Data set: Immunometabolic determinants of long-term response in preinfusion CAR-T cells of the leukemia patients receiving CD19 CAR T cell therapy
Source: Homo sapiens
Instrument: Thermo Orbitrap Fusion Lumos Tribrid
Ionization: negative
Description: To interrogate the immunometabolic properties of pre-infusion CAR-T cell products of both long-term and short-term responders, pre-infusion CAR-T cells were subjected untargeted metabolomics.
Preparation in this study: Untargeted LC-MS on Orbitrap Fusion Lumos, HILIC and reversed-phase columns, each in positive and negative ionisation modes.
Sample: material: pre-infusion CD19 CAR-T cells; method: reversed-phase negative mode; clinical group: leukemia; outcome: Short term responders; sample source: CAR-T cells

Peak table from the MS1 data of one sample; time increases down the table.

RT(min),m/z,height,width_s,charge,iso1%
1.03,352.8628,1.1e5,6,-,-
1.03,296.8962,1.1e5,5,-,-
1.03,652.8023,1.1e5,3,-,-
1.03,385.9650,1.0e5,4,-,-
1.03,142.9758,9.4e4,5,-,-
1.03,588.9407,8.3e4,3,-,-
1.03,714.9396,8.2e4,4,-,-
1.03,796.9251,7.5e4,4,-,-
1.03,158.8635,7.0e4,7,-,-
1.03,399.0092,7.0e4,4,-,-
1.03,254.9039,6.8e4,7,-,-
1.03,171.0075,6.7e4,5,-,-
1.03,136.8636,6.7e4,5,-,-
1.03,338.8931,6.6e4,5,-,-
1.03,198.1925,5.6e4,4,-,-
1.03,195.4366,5.5e4,11,-,-
1.03,438.8382,5.4e4,4,-,-
1.03,499.0464,5.1e4,4,-,-
1.04,654.9833,4.2e5,4,1,11
1.04,412.8841,3.5e5,4,-,-
1.04,425.0932,3.1e5,3,-,-
1.04,354.0742,3.1e5,4,-,-
1.04,814.9609,2.4e5,3,-,-
1.04,169.8349,2.3e5,5,-,-
1.04,836.9424,2.2e5,4,-,-
1.04,431.0382,2.1e5,4,-,-
1.04,619.0060,2.1e5,4,-,-
1.04,167.8375,1.9e5,5,-,-
1.04,532.8430,1.9e5,4,-,-
1.04,191.0206,1.6e5,2,-,-
1.04,795.1594,1.6e5,3,-,-
1.04,403.7953,1.6e5,11,-,-
1.04,612.9976,1.5e5,3,-,-
1.04,232.9030,1.4e5,5,-,-
1.04,171.8323,1.3e5,4,-,-
1.04,792.9788,1.3e5,3,-,-
1.04,956.9020,1.2e5,3,-,-
1.04,934.9209,1.0e5,3,-,-
1.04,219.8397,1.0e5,10,-,-
1.04,197.0242,9.7e4,4,-,-
